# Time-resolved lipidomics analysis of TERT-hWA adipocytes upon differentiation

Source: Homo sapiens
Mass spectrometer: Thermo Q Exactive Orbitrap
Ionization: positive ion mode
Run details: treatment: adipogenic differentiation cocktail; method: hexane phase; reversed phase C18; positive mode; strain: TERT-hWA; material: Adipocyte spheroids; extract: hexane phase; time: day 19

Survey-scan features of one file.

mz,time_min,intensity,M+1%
640.5884,14.85,5.4e4,-
454.2934,14.85,4.0e4,-
860.7340,14.90,1.3e5,63
787.6425,14.90,5.1e4,-
311.1471,14.90,4.6e4,-
755.5611,14.94,1.9e5,-
813.6588,14.94,1.4e5,55
446.8882,14.94,7.1e4,-
312.2531,14.94,3.7e4,-
762.6606,14.99,2.1e5,42
808.7035,14.99,1.5e5,-
619.5282,14.99,1.2e5,-
352.2336,14.99,4.1e4,-
549.4879,15.03,1.4e5,-
411.3469,15.03,1.3e5,-
683.6637,15.03,1.0e5,-
821.6471,15.03,9.4e4,-
891.5168,15.03,5.4e4,-
332.3313,15.03,5.1e4,-
263.0818,15.03,4.6e4,-
896.7973,15.08,7.0e4,-
253.2163,15.08,5.5e4,-
260.1939,15.08,4.8e4,-
850.7485,15.08,4.1e4,-
377.3267,15.08,4.1e4,-
324.2374,15.12,4.0e4,-
614.8193,15.17,1.3e5,-
289.1414,15.17,4.2e4,-
268.1990,15.17,3.7e4,-
378.9007,15.21,8.3e4,-
765.6033,15.21,7.7e4,-
438.3496,15.21,5.5e4,-
352.2483,15.21,5.2e4,-
724.6461,15.26,2.5e5,50
1077.8316,15.26,1.9e5,63
760.6456,15.26,1.6e5,53
577.5187,15.26,1.0e5,-
745.5136,15.26,9.0e4,-
798.6825,15.26,8.8e4,-
560.4234,15.26,6.1e4,-
465.3778,15.26,5.5e4,-
478.1787,15.26,4.9e4,-
271.2271,15.26,4.8e4,-
257.0997,15.26,4.5e4,-
682.5507,15.30,2.4e5,-
811.7223,15.30,1.5e5,37
462.1472,15.30,6.1e4,-
665.5719,15.30,5.8e4,-
817.6836,15.30,5.4e4,-
822.6513,15.30,5.2e4,-
268.1757,15.30,4.9e4,-
751.5613,15.30,4.7e4,-
276.1192,15.30,4.3e4,-
722.6292,15.35,1.7e5,47
456.2304,15.39,4.4e4,-
670.5991,15.44,2.3e5,43
383.3155,15.44,2.1e5,-
740.6765,15.44,1.3e5,-
698.6246,15.44,1.0e5,-
1051.8161,15.44,9.8e4,-
726.6601,15.44,8.7e4,-
821.5169,15.48,9.2e4,-
606.7883,15.53,4.5e4,-
332.3315,15.53,4.1e4,-
774.5749,15.62,1.2e5,-
717.5439,15.62,1.1e5,43
779.5302,15.62,1.1e5,-
755.5622,15.62,1.0e5,-
820.7782,15.62,4.7e4,-
293.2099,15.62,4.1e4,-
288.2173,15.62,3.8e4,-
847.7405,15.66,4.4e4,-
269.0747,15.66,4.3e4,-
751.6250,15.71,2.3e5,48
773.6061,15.71,1.2e5,-
271.0332,15.71,5.8e4,-
578.5430,15.71,4.2e4,-
332.9159,15.75,4.6e4,-
448.3511,15.75,4.2e4,-
358.8545,15.75,3.9e4,-
311.1471,15.80,4.3e4,-
727.5859,15.84,1.0e5,-
571.4365,15.84,6.2e4,-
388.2546,15.84,5.3e4,-
964.7851,15.84,4.7e4,-
631.8103,15.84,4.2e4,-
815.6744,15.89,1.4e5,53
549.4886,15.89,1.1e5,-
821.7230,15.89,9.2e4,-
285.1313,15.89,4.0e4,-
258.1705,15.89,3.8e4,-
371.8851,15.89,3.8e4,-
810.7187,15.93,1.2e5,51
893.7228,15.93,9.8e4,66
675.5547,15.93,7.1e4,-
290.8669,15.93,4.3e4,-
359.8594,15.93,4.1e4,-
812.7341,15.98,1.9e5,50
888.7660,15.98,1.2e5,50
442.3032,16.02,5.3e4,-
